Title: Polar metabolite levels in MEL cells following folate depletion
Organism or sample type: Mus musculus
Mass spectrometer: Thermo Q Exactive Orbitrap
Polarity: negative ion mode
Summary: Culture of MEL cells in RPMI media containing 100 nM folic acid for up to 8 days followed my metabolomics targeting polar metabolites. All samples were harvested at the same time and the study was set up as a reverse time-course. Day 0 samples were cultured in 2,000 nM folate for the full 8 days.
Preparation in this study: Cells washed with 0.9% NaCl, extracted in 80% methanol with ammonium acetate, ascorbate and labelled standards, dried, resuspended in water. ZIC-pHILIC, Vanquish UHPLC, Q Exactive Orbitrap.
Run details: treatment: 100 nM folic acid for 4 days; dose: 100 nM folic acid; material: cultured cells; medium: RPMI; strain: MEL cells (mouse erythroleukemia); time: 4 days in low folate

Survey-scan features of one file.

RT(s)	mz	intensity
307	76.970	5.8e5
313	100.986	2.1e6
314	166.055	1.2e6
316	89.025	4.4e6
316	82.954	1.5e6
316	256.971	8.2e5
325	89.025	1.9e7
325	94.981	1.1e7
325	144.031	5.7e5
332	130.088	3.2e7
332	99.009	6.1e5
333	137.105	7.3e6
333	294.994	7.0e5
335	130.023	5.8e5
337	89.025	3.8e7
337	128.036	9.5e5
339	111.009	1.4e6
340	94.981	8.7e6
343	89.025	3.7e7
355	128.036	2.7e6
355	160.062	9.8e5
358	155.002	8.9e5
362	131.091	1.6e6
362	90.028	1.3e6
366	100.986	1.2e6
366	130.023	8.2e5
368	131.091	1.3e6
369	142.999	1.5e6
369	85.030	1.3e6
369	102.020	7.5e5
373	89.025	3.5e7
373	90.028	1.1e6
375	112.988	2.6e6
376	228.994	1.7e6
376	83.014	5.9e5
378	85.030	1.8e6
378	192.024	1.2e6
379	142.999	2.7e6
381	111.009	4.8e6
381	347.027	4.4e6
381	383.048	3.9e6
381	365.038	1.6e6
381	189.005	1.4e6
381	148.044	1.3e6
381	177.041	1.1e6
381	364.053	7.1e5
381	163.025	6.0e5
382	89.025	3.7e7
382	129.020	2.5e7
382	187.042	1.1e7
382	233.031	9.2e6
382	173.010	8.9e6
382	190.036	5.0e6
382	289.038	4.9e6
382	99.009	3.2e6
382	128.036	1.7e6
382	145.015	1.5e6
382	102.020	1.2e6
382	381.033	7.6e5
382	87.009	7.3e5
382	390.038	6.3e5
384	112.988	2.8e6
384	85.030	2.0e6
384	391.034	2.0e6
384	203.083	9.9e5
385	191.020	1.7e7
385	226.997	5.4e6
385	186.046	2.8e6
385	154.058	1.7e6
385	288.042	1.1e6
385	101.025	7.2e5
386	148.044	1.6e6
388	94.981	2.0e6
388	130.088	1.8e6
389	119.035	6.2e5
392	90.028	1.1e6
395	94.981	1.8e6
396	141.017	6.7e5
398	155.002	1.3e6
398	119.035	7.5e5
399	89.025	2.9e7
402	222.099	8.9e5
405	119.035	7.7e5
410	130.023	6.3e5
412	89.025	1.2e7
417	141.017	1.1e6
417	119.035	1.0e6
424	155.002	1.2e6
428	141.017	1.4e6
428	201.026	9.6e5
431	320.063	2.5e6
431	302.053	1.3e6
431	119.035	1.2e6
431	279.063	6.2e5
433	128.036	3.0e7
433	146.046	3.0e6
435	350.111	3.1e6
435	309.074	1.4e6
435	155.010	9.2e5
435	260.078	8.8e5
435	203.020	7.3e5
435	203.068	7.1e5
437	254.016	1.5e7
437	236.005	3.4e6
437	122.086	2.9e6
437	116.072	2.7e6
437	157.026	9.9e5
437	85.030	8.6e5
437	145.015	6.8e5
440	120.070	8.5e5
440	87.009	6.8e5
442	166.055	6.6e5
444	391.034	1.0e6
447	114.056	1.7e7
449	191.020	2.1e7
449	85.030	9.8e5
449	130.023	9.6e5
449	294.994	6.5e5
453	111.009	2.1e6
460	180.067	7.9e6
460	190.094	4.0e6
460	347.027	9.5e5
460	105.020	6.1e5
460	159.030	5.7e5
463	94.981	7.2e6
465	87.009	7.5e5
467	111.009	2.1e6
467	105.020	1.5e6
467	130.015	6.6e5
474	130.015	7.6e5
476	403.557	2.5e6
476	254.698	1.4e6
476	808.125	1.1e6
479	145.015	8.9e5
483	87.009	8.3e5
486	383.048	3.0e6
486	130.015	9.1e5
488	99.009	1.1e6
493	89.025	1.5e6
493	87.009	7.9e5
495	100.986	1.3e6
495	145.015	1.2e6
497	287.053	4.6e6
497	111.020	7.5e5
500	111.009	2.1e6
500	365.038	6.6e5
502	381.033	7.1e5
504	94.981	7.7e6
504	211.002	7.1e6
504	403.030	8.6e5
507	245.044	1.3e7
507	163.025	2.6e6
509	165.041	1.1e7
509	279.054	5.2e6
509	111.009	3.0e6
509	335.044	2.2e6
509	309.064	1.8e6
509	278.057	1.3e6
509	307.049	6.1e5
511	135.030	3.6e7
511	327.058	3.8e6
511	252.055	2.7e6
511	112.988	1.7e6
511	272.944	1.3e6
511	270.946	1.1e6
511	199.002	8.3e5
513	197.808	7.1e5
513	195.811	6.1e5
516	142.999	8.6e6
516	92.928	1.6e6
516	117.020	1.2e6
516	227.008	8.2e5
518	174.013	1.1e6
518	227.006	7.7e5
520	105.019	1.4e6
520	130.890	1.1e6
520	294.994	6.2e5
523	326.066	9.6e5
523	128.892	9.2e5
523	290.089	7.6e5
525	145.015	7.3e7
525	96.970	3.2e7
525	87.009	2.0e6
525	180.991	1.6e6
525	115.004	1.6e6
525	214.997	1.5e6
525	94.925	1.5e6
525	161.010	1.1e6
525	210.932	6.9e5
527	128.036	6.9e6
527	244.023	3.3e6
527	208.935	1.9e6
527	72.943	8.9e5
527	144.007	7.8e5
527	170.834	6.9e5
529	215.033	5.8e7
529	96.970	3.2e7
529	135.030	4.7e6
529	209.031	2.6e6
529	308.100	2.5e6
529	105.020	2.5e6
529	130.015	1.0e6
529	246.021	9.0e5
529	70.946	5.9e5
532	226.997	1.9e8
532	208.986	2.4e7
532	173.010	1.8e7
532	142.999	1.5e7
532	226.013	9.7e6
532	118.051	7.6e6
532	99.009	7.5e6
532	154.063	5.6e6
532	111.009	5.0e6
532	163.074	3.6e6
532	112.988	3.1e6
532	117.020	2.3e6
532	206.031	1.8e6
532	166.028	1.5e6
532	245.008	1.4e6
532	123.062	1.3e6
532	174.041	1.3e6
532	378.099	1.1e6
532	88.004	8.5e5
532	71.014	8.2e5
532	168.025	6.2e5
532	439.150	6.0e5
532	367.107	6.0e5
532	347.077	5.6e5
534	292.073	3.6e7
534	242.081	1.2e7
534	89.025	4.1e6
534	132.868	9.9e5
534	549.176	9.3e5
534	84.009	7.3e5
534	664.121	6.6e5
536	197.808	7.4e5
538	318.097	2.3e7
538	171.007	1.5e7
538	88.041	5.4e6
538	256.096	2.5e6
538	197.023	2.3e6
541	130.051	3.2e7
541	211.002	2.7e6
541	195.052	1.2e6
541	382.552	1.1e6
543	99.009	3.1e6
545	88.041	1.4e7
545	130.015	8.4e5
545	694.134	6.5e5
545	254.016	6.4e5
547	94.981	7.2e6
547	111.009	3.0e6
547	101.025	1.6e6
547	379.070	1.5e6
547	100.986	8.8e5
547	119.035	7.4e5
550	147.030	9.0e6
550	346.057	5.3e6
550	383.048	3.4e6
550	179.057	1.6e6
550	71.014	9.7e5
550	130.023	8.6e5
550	401.059	8.0e5
550	161.046	7.0e5
550	381.033	6.2e5
550	391.034	6.2e5
550	397.081	5.8e5
554	698.084	6.3e5
554	127.052	6.3e5
557	662.106	1.2e7
557	540.055	4.7e6
557	294.030	2.1e6
557	307.035	1.3e6
557	165.020	9.3e5
557	167.044	6.2e5
559	145.062	3.1e7
559	375.039	2.5e6
559	111.009	2.3e6
559	368.057	2.0e6
559	365.038	1.8e6
559	218.067	1.1e6
559	470.063	8.6e5
559	123.902	7.1e5
559	201.022	6.5e5
561	87.009	6.3e6
561	838.142	6.0e6
561	197.007	1.6e6
563	174.018	1.2e7
563	175.086	6.6e6
563	361.048	7.6e5
566	175.100	8.7e6
566	374.043	3.2e6
566	350.050	2.0e6
566	389.014	1.5e6
568	175.013	8.7e6
568	71.014	3.1e6
568	83.014	6.8e5
570	175.017	4.2e7
570	373.040	1.5e7
570	87.009	1.2e7
570	175.015	1.2e7
570	85.030	2.1e6
572	175.032	2.6e7
572	174.962	9.8e6
572	131.047	9.6e6
572	175.000	4.7e6
572	175.008	3.9e6
572	99.009	2.0e6
572	86.001	1.1e6
575	175.025	5.7e9
575	115.004	7.9e7
575	113.025	5.4e6
575	375.004	1.8e6
577	351.058	4.0e8
577	175.018	3.9e7
577	175.019	3.4e7
577	174.948	1.1e7
577	175.087	1.1e7
577	358.048	6.3e6
577	101.025	1.9e6
577	73.030	7.8e5
577	87.766	6.4e5
579	359.044	2.3e7
579	127.004	6.1e6
579	175.052	4.4e6
579	175.043	3.5e6
579	174.976	1.8e6
582	549.059	1.5e6
582	112.988	1.0e6
584	306.077	1.6e8
584	152.535	9.0e6
584	482.110	5.6e6
584	309.081	4.4e6
584	175.089	4.3e6
584	613.164	2.8e6
584	504.092	1.9e6
584	105.020	1.1e6
584	272.090	9.3e5
584	365.037	8.5e5
586	390.082	3.8e6
586	175.047	1.4e6
588	534.124	1.0e7
588	96.970	7.7e6
588	104.036	7.4e6
588	665.178	2.4e6
591	244.060	1.3e7
591	182.059	6.5e6
591	214.049	6.3e6
591	358.092	3.4e6
591	74.025	2.2e6
591	122.986	1.4e6
591	489.144	1.0e6
591	322.079	9.7e5
591	146.093	9.6e5
591	168.044	9.5e5
591	201.022	9.3e5
591	152.012	8.8e5
591	717.194	8.3e5
591	146.105	7.7e5
591	78.959	7.4e5
593	146.046	5.5e8
593	128.036	3.4e7
593	329.113	9.9e6
593	505.145	3.3e6
593	147.043	2.1e6
593	152.060	1.8e6
593	688.216	8.0e5
593	174.041	7.4e5
595	315.082	2.9e6
595	344.061	2.5e6
595	103.060	8.3e5
595	361.049	7.9e5
597	168.028	2.6e6
600	175.018	3.8e6
602	375.039	3.2e6
602	278.089	2.5e6
602	89.025	1.6e6
602	267.073	1.0e6
602	278.999	9.8e5
602	369.058	6.4e5
602	334.127	5.9e5
604	132.031	4.8e7
604	137.041	2.3e6
604	87.009	1.6e6
604	88.041	8.1e5
604	330.045	8.0e5
604	99.009	7.6e5
604	308.063	5.7e5
606	229.012	1.4e6
606	154.013	9.3e5
609	426.024	7.1e6
609	393.050	1.2e6
609	346.057	6.5e5
610	513.089	9.6e5
611	337.057	1.1e7
611	385.064	4.1e6
616	313.045	1.9e6
618	606.076	2.2e7
618	302.534	6.7e6
618	135.030	3.6e6
